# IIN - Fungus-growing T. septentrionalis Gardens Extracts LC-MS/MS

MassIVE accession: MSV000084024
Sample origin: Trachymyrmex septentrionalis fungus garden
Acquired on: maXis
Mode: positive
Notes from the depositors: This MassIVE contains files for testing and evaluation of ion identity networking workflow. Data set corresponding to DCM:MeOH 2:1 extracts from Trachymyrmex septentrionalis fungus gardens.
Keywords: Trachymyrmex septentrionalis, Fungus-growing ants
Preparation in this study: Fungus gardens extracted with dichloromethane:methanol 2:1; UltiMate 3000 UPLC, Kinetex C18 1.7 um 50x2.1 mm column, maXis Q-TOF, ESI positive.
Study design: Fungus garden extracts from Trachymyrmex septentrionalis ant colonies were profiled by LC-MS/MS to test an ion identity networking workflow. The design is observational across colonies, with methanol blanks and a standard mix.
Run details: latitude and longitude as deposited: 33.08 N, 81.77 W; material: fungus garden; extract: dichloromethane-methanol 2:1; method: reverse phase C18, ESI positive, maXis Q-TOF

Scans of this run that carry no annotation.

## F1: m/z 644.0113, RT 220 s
dominant:
644.008; 640.993; 639.964; 602.029; 213.121
intermediate:
603.025; 459.965; 435.977; 186.962; 131.956

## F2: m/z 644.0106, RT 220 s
dominant:
644.008; 640.959; 603.026; 602.023; 541.984
intermediate:
545.819; 541.030; 518.041; 259.894; 233.077

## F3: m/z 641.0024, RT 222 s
dominant:
602.028
intermediate:
601.964; 579.143; 539.999; 537.750; 520.056; 317.999; 310.982; 299.983; 218.101

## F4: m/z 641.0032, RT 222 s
dominant:
641.003; 602.025
intermediate:
601.944; 582.014; 562.023; 540.007; 476.817; 444.994; 394.978; 250.980

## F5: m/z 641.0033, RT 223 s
dominant:
602.020
intermediate:
619.983; 604.674; 582.022; 528.719; 518.004; 470.853; 444.039; 309.996; 215.054

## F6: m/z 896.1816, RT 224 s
dominant:
644.006; 278.182; 277.183; 276.168; 275.163
intermediate:
684.134; 643.874; 622.020; 317.111; 198.941

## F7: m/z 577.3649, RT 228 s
dominant:
177.113; 158.906; 133.085
intermediate:
376.204; 258.946; 250.109; 203.139; 186.921; 157.080; 132.061

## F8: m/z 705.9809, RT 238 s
dominant:
645.018; 644.012
intermediate:
705.991; 643.957; 622.027; 585.212; 437.537; 422.846; 221.139; 110.069

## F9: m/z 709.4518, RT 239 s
dominant:
602.013; 283.172; 243.139; 221.141; 133.088
intermediate:
592.271; 492.878; 252.881; 177.086; 119.048

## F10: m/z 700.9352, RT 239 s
dominant:
644.012
intermediate:
692.955; 645.017; 641.532; 604.896; 424.859; 231.058; 221.138; 133.084; 124.074

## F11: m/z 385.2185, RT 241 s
dominant:
385.217
intermediate:
370.038; 345.014; 281.068; 256.268; 245.224; 238.929; 218.099; 126.982; 121.063

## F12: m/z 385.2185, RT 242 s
dominant:
385.219
intermediate:
309.981; 281.001; 261.174; 235.881; 234.078; 206.148; 196.084; 154.126; 151.068

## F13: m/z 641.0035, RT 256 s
dominant:
602.018
intermediate:
603.037; 601.963; 582.022; 350.001; 311.004; 159.107; 146.092; 102.979; 100.970

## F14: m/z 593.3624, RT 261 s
dominant:
221.138; 133.088
intermediate:
522.146; 307.138; 291.196; 218.980; 177.111; 168.108; 146.091; 124.082

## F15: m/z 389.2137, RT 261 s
dominant:
207.096; 177.089
intermediate:
355.962; 329.191; 309.216; 194.133; 193.123; 178.105; 178.085; 149.024

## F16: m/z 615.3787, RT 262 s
dominant:
569.319; 177.113; 166.094; 155.101; 146.092; 133.084
intermediate:
383.740; 323.185; 308.090; 188.105

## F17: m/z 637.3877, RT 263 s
dominant:
602.018; 261.041; 177.112; 137.061; 133.085; 124.083
intermediate:
179.027; 175.060; 131.067; 111.064

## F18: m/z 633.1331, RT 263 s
dominant:
221.138; 177.111; 133.085; 124.081
intermediate:
306.163; 238.050; 188.104; 166.085; 155.098; 141.087

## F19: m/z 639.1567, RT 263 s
dominant:
602.024; 177.111; 133.084
intermediate:
582.013; 469.924; 221.135; 166.086; 144.078; 139.052; 95.039

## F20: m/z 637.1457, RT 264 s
dominant:
602.020; 371.244; 221.144; 177.108; 175.104; 166.091; 133.087; 124.081
intermediate:
393.223; 214.049

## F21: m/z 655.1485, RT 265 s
dominant:
221.141; 210.114; 177.115; 175.093; 146.068; 133.086
intermediate:
545.101; 201.113; 134.088; 102.069

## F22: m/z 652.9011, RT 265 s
dominant:
371.231; 190.119; 188.104; 177.111; 146.097; 133.085; 124.076
intermediate:
572.637; 175.089; 102.069

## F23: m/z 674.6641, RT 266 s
dominant:
196.085; 188.101; 177.114; 159.099; 133.087
intermediate:
652.171; 602.011; 179.024; 117.074; 102.066

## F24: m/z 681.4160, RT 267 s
dominant:
177.114; 133.086; 124.082
intermediate:
353.221; 210.122; 168.108; 155.104; 151.098; 134.091; 99.045

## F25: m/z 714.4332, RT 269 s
dominant:
221.142; 177.113; 175.097; 168.106; 144.080; 133.086
intermediate:
472.275; 297.163; 280.144; 124.082

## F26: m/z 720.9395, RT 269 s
dominant:
177.111; 133.085; 124.080
intermediate:
655.302; 512.813; 309.188; 210.114; 199.125; 155.099; 113.059

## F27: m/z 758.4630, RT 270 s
dominant:
232.125; 221.136; 199.128; 177.110; 133.085
intermediate:
675.092; 644.027; 371.236; 234.150; 124.074

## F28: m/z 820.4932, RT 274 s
dominant:
203.128; 177.112; 155.101; 133.083; 124.082
intermediate:
342.200; 309.198; 257.817; 219.119; 190.119

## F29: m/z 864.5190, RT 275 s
dominant:
728.408; 210.113; 177.112; 175.094; 157.096; 133.085; 117.092
intermediate:
689.014; 283.175; 159.105

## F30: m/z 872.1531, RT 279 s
dominant:
644.019; 251.126
intermediate:
645.024; 641.020; 587.502; 569.244; 561.836; 360.942; 307.194; 252.022

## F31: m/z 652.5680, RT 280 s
dominant:
177.111; 166.093; 133.086; 124.080; 102.068
intermediate:
437.252; 409.776; 262.121; 133.112; 131.060

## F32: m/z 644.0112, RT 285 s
dominant:
644.011; 602.017; 520.001
intermediate:
619.961; 518.958; 313.201; 168.105; 133.087; 124.080; 102.064

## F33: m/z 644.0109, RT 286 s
dominant:
644.013; 602.026
intermediate:
487.001; 415.197; 291.940; 207.098; 177.090; 168.004; 157.080; 125.984

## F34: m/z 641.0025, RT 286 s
dominant:
641.010; 603.027; 602.021; 540.022
intermediate:
455.981; 364.141; 219.096; 219.040; 133.093; 116.070

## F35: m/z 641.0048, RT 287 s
dominant:
602.027
intermediate:
641.005; 637.965; 603.039; 602.104; 538.004; 523.199; 179.955; 168.104; 133.091

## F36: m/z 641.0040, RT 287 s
dominant:
641.009; 602.022
intermediate:
603.020; 582.037; 551.053; 494.242; 234.115; 228.817; 221.144; 156.045

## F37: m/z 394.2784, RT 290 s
dominant:
232.170; 150.092; 133.066
intermediate:
186.063; 151.073; 134.075; 133.029
minor:
178.889; 174.112; 135.092

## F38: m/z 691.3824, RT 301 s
dominant:
283.152; 239.122; 208.097; 207.098; 177.089
intermediate:
602.025; 601.996; 269.151; 253.139; 124.078

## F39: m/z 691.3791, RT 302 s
dominant:
283.152; 207.097; 177.089
intermediate:
516.287; 337.962; 329.197; 313.161; 253.147; 239.130; 163.070

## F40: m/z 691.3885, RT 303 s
dominant:
283.149; 253.132; 208.103; 207.100; 177.089
intermediate:
342.893; 301.151; 299.192; 237.103; 163.073

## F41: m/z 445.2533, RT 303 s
dominant:
208.990; 189.146; 188.144; 180.150; 161.127
intermediate:
304.095; 252.972; 212.879; 106.074; 105.072

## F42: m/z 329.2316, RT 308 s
dominant:
329.229; 98.988
intermediate:
231.005; 229.052; 227.084; 212.849; 211.967; 203.059; 185.088; 166.972

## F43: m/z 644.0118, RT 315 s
dominant:
644.007; 602.028
intermediate:
617.978; 582.007; 508.311; 502.334; 290.920; 274.183; 251.119; 128.985

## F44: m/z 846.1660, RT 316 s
dominant:
644.008
intermediate:
841.993; 768.961; 695.965; 645.011; 494.668; 322.199; 254.889; 225.149; 190.058

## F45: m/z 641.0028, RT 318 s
dominant:
603.026; 602.021
intermediate:
470.054; 453.151; 375.885; 357.000; 300.975; 230.960; 180.999; 130.044

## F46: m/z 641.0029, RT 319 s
dominant:
603.001; 602.024
intermediate:
625.522; 619.979; 609.051; 582.039; 543.064; 481.167; 478.008; 382.145

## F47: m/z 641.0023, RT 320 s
dominant:
640.994; 603.025; 602.021
intermediate:
637.977; 601.949; 515.545; 458.986; 431.102; 292.701; 109.084

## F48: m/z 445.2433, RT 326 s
dominant:
402.225; 255.159; 221.078; 217.104; 173.081; 155.068; 127.081
intermediate:
283.147; 187.049; 111.036

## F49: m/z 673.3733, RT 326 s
dominant:
283.150; 207.098; 177.089
intermediate:
438.196; 437.180; 291.185; 284.148; 203.021; 178.096; 173.056

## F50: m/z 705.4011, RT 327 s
dominant:
283.149; 207.099; 177.087
intermediate:
284.152; 208.100
minor:
644.012; 359.200; 329.196; 253.138; 178.086

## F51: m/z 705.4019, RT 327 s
dominant:
283.151; 207.098; 177.089
intermediate:
178.090
minor:
643.991; 622.036; 284.167; 253.141; 211.151; 208.099

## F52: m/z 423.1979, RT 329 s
dominant:
423.198
intermediate:
381.141; 359.258; 317.131; 295.116; 239.188; 211.071; 194.087; 170.924; 98.068

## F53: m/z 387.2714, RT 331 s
dominant:
387.268
intermediate:
323.123; 310.193; 298.820; 267.091; 248.996; 247.046; 243.098; 224.967; 160.072

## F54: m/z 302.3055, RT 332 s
dominant:
284.306; 268.314; 258.278; 193.131; 175.998; 175.118; 171.123; 167.012; 159.992; 131.088

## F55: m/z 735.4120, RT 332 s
dominant:
359.200; 283.149; 208.100; 207.098; 177.085
intermediate:
361.195; 360.202; 309.179; 284.149; 253.138

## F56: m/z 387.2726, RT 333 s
dominant:
387.272
intermediate:
347.140; 308.018; 302.212; 285.075; 283.109; 242.205; 233.100; 144.047

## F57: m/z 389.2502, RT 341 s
dominant:
389.247
intermediate:
341.197; 265.956; 249.038; 237.103; 221.141; 215.027; 207.115; 149.018; 132.065

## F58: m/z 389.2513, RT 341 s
dominant:
389.254
intermediate:
387.257; 387.144; 330.989; 328.165; 317.190; 312.229; 251.103; 223.126; 207.958

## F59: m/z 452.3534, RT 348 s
dominant:
354.250; 353.247
intermediate:
355.247; 253.088; 204.154; 203.140; 185.133; 100.110
minor:
227.146; 119.091

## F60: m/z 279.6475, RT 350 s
dominant:
192.957; 184.072
intermediate:
241.099; 240.100; 228.976; 136.925; 132.005; 131.003; 112.992; 104.107

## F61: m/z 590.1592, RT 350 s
dominant:
473.190; 456.212; 337.202; 319.194; 280.145; 240.101; 149.036; 140.067; 138.089; 104.108

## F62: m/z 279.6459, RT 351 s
dominant:
184.076; 158.040; 104.109
intermediate:
263.113; 254.041; 241.106; 162.946; 155.137; 125.001; 105.111

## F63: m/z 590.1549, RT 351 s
dominant:
473.198; 411.075; 337.206; 280.154; 279.146; 241.108; 240.102; 160.063; 138.094; 104.105

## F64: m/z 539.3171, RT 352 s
dominant:
502.339; 483.242; 104.106
intermediate:
500.303; 439.224; 378.781; 370.228; 337.266; 311.195; 146.978

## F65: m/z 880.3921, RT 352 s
dominant:
880.385; 820.380
intermediate:
821.369; 761.340; 547.061; 543.324; 378.240; 355.138; 323.031; 318.220

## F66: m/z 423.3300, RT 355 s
dominant:
214.123; 125.055; 124.039
intermediate:
420.241; 301.869; 301.226; 253.881; 224.076; 186.960; 122.025

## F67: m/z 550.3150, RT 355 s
dominant:
338.279; 337.273; 116.073
intermediate:
423.752; 301.867; 283.090; 245.230; 224.103; 177.110; 107.084

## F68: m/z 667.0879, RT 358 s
dominant:
622.029
intermediate:
623.024; 540.006
minor:
624.041

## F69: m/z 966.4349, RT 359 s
dominant:
907.424; 906.406; 742.811; 724.687; 400.220; 393.284; 344.244; 239.968; 239.137; 214.144

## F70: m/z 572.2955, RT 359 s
dominant:
459.249; 458.247; 457.237; 440.220; 337.271; 218.021; 195.003; 138.051
intermediate:
241.936; 236.029

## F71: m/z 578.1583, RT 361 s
dominant:
578.158; 519.332; 518.323; 460.245; 459.248; 459.200; 349.115; 277.158; 240.146; 184.076

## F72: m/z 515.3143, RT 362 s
dominant:
459.248; 313.274
intermediate:
478.328; 460.243; 405.175; 364.032; 258.040; 254.177; 237.113; 104.107

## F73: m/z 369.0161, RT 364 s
dominant:
308.295; 279.233; 215.050
intermediate:
280.967; 235.032; 205.954; 178.885; 137.061; 105.032; 98.065

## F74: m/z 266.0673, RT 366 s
dominant:
266.065; 167.993; 166.984
intermediate:
199.065; 197.875; 170.993; 169.989; 168.992; 167.011; 136.011

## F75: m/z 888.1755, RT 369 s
dominant:
644.015; 267.155
intermediate:
885.398; 774.319; 536.178; 503.098; 461.269; 309.222; 268.149; 237.111

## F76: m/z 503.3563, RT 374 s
dominant:
503.351
intermediate:
466.037; 355.212; 354.152; 351.184; 317.175; 284.215; 268.130; 219.143; 174.937

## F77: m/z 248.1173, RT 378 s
dominant:
221.034; 216.084; 203.013; 185.009; 167.002; 157.052; 157.014; 152.018; 141.023; 95.085

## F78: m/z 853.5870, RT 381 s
dominant:
853.584
minor:
833.480; 464.155; 455.225; 438.324; 379.249; 371.193; 353.885; 259.103; 225.148

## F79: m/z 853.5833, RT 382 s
dominant:
853.588
minor:
575.504; 560.008; 540.205; 486.716; 416.209; 314.147; 304.143; 296.072; 141.083

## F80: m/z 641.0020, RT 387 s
dominant:
639.381; 622.024; 603.038; 602.019; 582.020; 518.022; 385.176; 354.160; 291.245; 175.116

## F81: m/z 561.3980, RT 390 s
dominant:
561.397
intermediate:
541.328; 438.951; 366.179; 362.156; 356.116; 304.179; 245.121; 188.095; 105.037

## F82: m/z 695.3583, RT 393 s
dominant:
695.359
minor:
674.372; 482.279; 469.353; 391.200; 381.196; 331.148; 207.133; 177.027; 148.078

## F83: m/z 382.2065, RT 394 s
dominant:
191.146; 155.012
intermediate:
377.142; 354.213; 341.241; 340.218; 270.980; 192.145; 190.091; 153.042

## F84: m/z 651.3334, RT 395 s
dominant:
651.334
intermediate:
448.180
minor:
625.289; 615.993; 543.194; 423.229; 320.225; 255.240; 251.056; 189.008

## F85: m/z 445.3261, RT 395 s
dominant:
443.318; 442.309; 416.328; 415.328; 414.314; 404.192; 396.311; 272.058; 186.076; 170.079

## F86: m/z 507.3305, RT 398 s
dominant:
507.329
intermediate:
448.175; 409.309
minor:
359.785; 351.169; 308.124; 171.062; 155.072; 147.119; 112.044

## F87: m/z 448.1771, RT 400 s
dominant:
448.172; 404.185; 173.131
intermediate:
446.373; 405.195; 379.172; 306.167; 240.153; 154.064; 141.124

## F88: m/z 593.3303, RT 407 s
dominant:
593.330
intermediate:
442.178; 433.731; 418.351; 385.358; 357.187; 325.206; 272.136; 206.187; 189.046

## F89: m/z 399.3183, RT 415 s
dominant:
393.960; 377.209; 375.165; 357.161; 341.178; 327.180; 313.141; 287.111; 168.008; 163.076

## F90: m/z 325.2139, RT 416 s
dominant:
325.217; 282.056; 208.136; 195.077; 186.222; 162.989
intermediate:
283.223; 203.922; 184.201; 167.991

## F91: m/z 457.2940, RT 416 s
dominant:
457.295; 179.106; 157.088; 134.100
intermediate:
341.172; 260.066; 221.080; 182.114; 107.088; 106.074

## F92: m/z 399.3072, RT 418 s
dominant:
399.307
intermediate:
396.315; 359.189; 342.178; 341.183; 329.972; 318.144; 242.179; 205.056; 163.111

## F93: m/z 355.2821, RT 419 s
dominant:
355.282; 117.069
intermediate:
337.277; 309.131; 294.112; 241.094; 187.071; 133.083; 123.120; 110.104

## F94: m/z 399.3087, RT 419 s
dominant:
399.308
intermediate:
375.170; 358.146; 357.148; 353.266; 341.183; 319.196; 245.932; 217.156; 115.964

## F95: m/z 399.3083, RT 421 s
dominant:
399.308; 375.169; 357.151; 341.175; 285.106
intermediate:
397.242; 397.194; 393.976; 309.966; 231.919

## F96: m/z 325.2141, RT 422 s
dominant:
323.197; 310.096; 288.237; 260.240; 229.101; 161.133; 147.062

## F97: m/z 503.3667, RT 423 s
dominant:
443.351; 233.178; 199.153; 192.036; 179.097; 171.106; 153.092; 149.098; 133.101; 105.036

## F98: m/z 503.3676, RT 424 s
dominant:
171.098; 149.098; 134.106; 133.100; 117.091; 107.086; 102.057
intermediate:
442.348; 118.097; 95.080

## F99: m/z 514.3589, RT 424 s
dominant:
505.336; 447.289; 389.250; 371.243; 331.210; 313.203; 233.177
intermediate:
506.340; 390.265; 369.252

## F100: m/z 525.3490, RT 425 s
dominant:
525.349
intermediate:
467.306; 389.266; 331.202; 313.205; 175.131; 133.101; 119.085
minor:
469.119; 174.125

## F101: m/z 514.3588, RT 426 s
dominant:
505.330; 487.323; 447.281; 390.249; 389.249; 313.190; 117.094
intermediate:
371.239; 331.205; 95.083

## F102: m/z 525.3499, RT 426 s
dominant:
525.349
intermediate:
523.346; 505.316; 310.678; 295.095; 286.111; 235.136; 132.076; 115.076
minor:
389.258

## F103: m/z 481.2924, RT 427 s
dominant:
481.288; 356.234; 355.226
intermediate:
479.272; 379.312; 292.083; 252.091; 157.053; 155.094; 111.079

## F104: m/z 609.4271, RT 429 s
dominant:
308.210; 307.206
intermediate:
513.358; 326.209; 325.214; 309.217; 305.247; 298.998; 107.085; 95.087

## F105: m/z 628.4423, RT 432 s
dominant:
327.227; 326.218; 325.214

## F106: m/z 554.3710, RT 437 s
dominant:
554.371
intermediate:
505.357; 497.286; 447.293; 340.322; 117.090
minor:
507.357; 390.251; 291.216; 233.172

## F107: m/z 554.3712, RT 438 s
dominant:
554.368
intermediate:
497.284
minor:
505.327; 503.320; 447.303; 389.246; 340.314; 314.208; 255.154; 117.090

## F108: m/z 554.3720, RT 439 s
dominant:
554.367
minor:
495.277; 369.198; 340.314; 331.213; 313.202; 297.172; 255.151; 186.089; 177.139

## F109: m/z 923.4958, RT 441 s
dominant:
923.499
intermediate:
481.291
minor:
676.323; 644.011; 496.299; 482.295; 462.244; 304.263; 241.110; 206.202

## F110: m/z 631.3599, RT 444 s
dominant:
631.361
intermediate:
425.263; 400.376; 387.253; 325.178; 249.921; 191.135; 166.102; 136.117; 133.104

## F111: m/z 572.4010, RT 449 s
dominant:
563.373; 505.329; 447.291; 389.254; 371.242; 369.356; 331.212; 313.201; 233.178; 117.090

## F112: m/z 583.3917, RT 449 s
dominant:
583.391
intermediate:
558.018
minor:
581.423; 505.340; 447.284; 413.974; 389.255; 371.225; 331.208; 115.083

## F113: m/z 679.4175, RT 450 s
dominant:
679.417
minor:
676.379; 401.207; 338.171; 337.092; 335.151; 326.213; 268.119; 265.142; 184.071

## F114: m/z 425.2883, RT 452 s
dominant:
425.293; 255.178; 225.124; 161.095; 155.071; 145.102
intermediate:
267.175; 123.117; 109.096; 100.084

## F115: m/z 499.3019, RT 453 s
dominant:
499.298
intermediate:
333.193; 307.271; 181.123; 165.090; 159.079; 98.060
minor:
392.151; 295.212; 122.103

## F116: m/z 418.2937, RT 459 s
dominant:
418.292
intermediate:
364.078; 306.121; 240.059; 197.098; 191.152; 158.108; 133.064; 123.078; 105.074

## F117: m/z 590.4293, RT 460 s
dominant:
588.338; 531.348; 530.345; 280.157; 234.152; 175.135
intermediate:
478.251; 176.142; 157.123; 115.083

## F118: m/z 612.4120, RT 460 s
dominant:
612.415
intermediate:
505.329; 399.008; 389.249; 175.132; 117.091
minor:
242.106; 216.152; 183.086; 159.078
